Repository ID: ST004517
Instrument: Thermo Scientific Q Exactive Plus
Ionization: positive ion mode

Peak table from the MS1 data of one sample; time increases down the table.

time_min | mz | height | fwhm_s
0.80 | 178.0708 | 1.4e6 | 6
0.80 | 418.1550 | 1.2e6 | 3
0.80 | 264.1077 | 9.5e5 | 3
0.82 | 366.1390 | 4.1e6 | 3
0.82 | 269.1128 | 4.0e6 | 2
0.82 | 224.0584 | 2.8e6 | 3
0.82 | 115.0388 | 2.5e6 | 5
0.82 | 323.1444 | 2.4e6 | 7
0.82 | 353.1551 | 2.3e6 | 5
0.82 | 292.1133 | 2.0e6 | 3
0.82 | 372.1493 | 1.9e6 | 4
0.82 | 430.1547 | 1.9e6 | 5
0.82 | 402.1597 | 1.8e6 | 3
0.82 | 265.0915 | 1.2e6 | 5
0.82 | 194.0656 | 8.1e5 | 5
0.82 | 504.1912 | 6.8e5 | 3
0.83 | 255.1448 | 4.3e6 | 3
0.83 | 139.0580 | 3.2e6 | 3
0.83 | 236.1489 | 2.9e6 | 5
0.83 | 140.0703 | 1.9e6 | 3
0.83 | 234.1334 | 1.3e6 | 3
0.84 | 266.1495 | 4.2e6 | 3
0.84 | 269.1239 | 3.4e6 | 2
0.84 | 230.1133 | 3.1e6 | 3
0.84 | 472.1650 | 2.4e6 | 3
0.84 | 277.1390 | 2.3e6 | 7
0.84 | 263.1596 | 2.2e6 | 3
0.84 | 216.0977 | 2.1e6 | 2
0.84 | 146.1299 | 1.8e6 | 3
0.84 | 201.1230 | 1.8e6 | 3
0.84 | 400.1809 | 1.7e6 | 4
0.84 | 414.1598 | 1.6e6 | 4
0.84 | 278.1232 | 1.6e6 | 5
0.84 | 134.0267 | 1.5e6 | 3
0.84 | 381.1859 | 1.5e6 | 3
0.84 | 131.0449 | 1.4e6 | 4
0.84 | 99.0439 | 1.3e6 | 9
0.84 | 146.0269 | 1.3e6 | 4
0.84 | 444.1706 | 1.2e6 | 4
0.84 | 370.1713 | 1.1e6 | 3
0.84 | 314.1707 | 9.3e5 | 3
0.84 | 312.1284 | 8.5e5 | 5
0.85 | 253.1544 | 4.7e6 | 2
0.85 | 152.0542 | 4.2e6 | 3
0.85 | 325.1127 | 4.2e6 | 5
0.85 | 233.1130 | 3.9e6 | 5
0.85 | 127.0388 | 3.8e6 | 8
0.85 | 401.1648 | 3.8e6 | 3
0.85 | 801.3208 | 3.7e6 | 2
0.85 | 91.0539 | 3.5e6 | 4
0.85 | 783.3112 | 3.5e6 | 3
0.85 | 229.1184 | 3.4e6 | 3
0.85 | 218.1021 | 3.4e6 | 3
0.85 | 190.0707 | 3.4e6 | 5
0.85 | 268.1036 | 3.3e6 | 3
0.85 | 534.2016 | 3.2e6 | 5
0.85 | 246.1446 | 3.2e6 | 2
0.85 | 426.1531 | 3.2e6 | 2
0.85 | 232.1177 | 3.1e6 | 4
0.85 | 324.1105 | 3.0e6 | 2
0.85 | 116.0527 | 3.0e6 | 2
0.85 | 113.0595 | 2.8e6 | 3
0.85 | 301.1026 | 2.8e6 | 2
0.85 | 261.1442 | 2.7e6 | 3
0.85 | 356.1911 | 2.6e6 | 3
0.85 | 621.2587 | 2.6e6 | 2
0.85 | 220.1177 | 2.6e6 | 3
0.85 | 188.0914 | 2.6e6 | 3
0.85 | 321.1652 | 2.5e6 | 2
0.85 | 122.0682 | 2.5e6 | 6
0.85 | 539.2072 | 2.4e6 | 2
0.85 | 290.1343 | 2.4e6 | 3
0.85 | 260.1965 | 2.3e6 | 3
0.85 | 231.1338 | 2.3e6 | 3
0.85 | 155.0699 | 2.3e6 | 3
0.85 | 375.2233 | 2.3e6 | 6
0.85 | 232.1287 | 2.2e6 | 3
0.85 | 111.0439 | 2.2e6 | 4
0.85 | 289.1391 | 2.1e6 | 2
0.85 | 128.0705 | 2.1e6 | 6
0.85 | 109.0282 | 2.0e6 | 6
0.85 | 189.0866 | 1.8e6 | 6
0.85 | 765.3007 | 1.6e6 | 3
0.85 | 563.2172 | 1.6e6 | 3
0.85 | 172.0602 | 1.6e6 | 4
0.85 | 638.2852 | 1.6e6 | 4
0.85 | 423.1962 | 1.6e6 | 2
0.85 | 177.0756 | 1.5e6 | 4
0.85 | 117.0544 | 1.5e6 | 6
0.85 | 262.0377 | 1.5e6 | 3
0.85 | 253.0928 | 1.4e6 | 5
0.85 | 238.1281 | 1.4e6 | 5
0.85 | 545.2061 | 1.3e6 | 3
0.85 | 291.1545 | 1.2e6 | 3
0.85 | 81.0336 | 1.2e6 | 4
0.85 | 334.1602 | 1.1e6 | 6
0.85 | 302.1341 | 1.1e6 | 9
0.85 | 127.0752 | 1.1e6 | 3
0.85 | 307.1496 | 1.1e6 | 5
0.85 | 318.1657 | 9.9e5 | 3
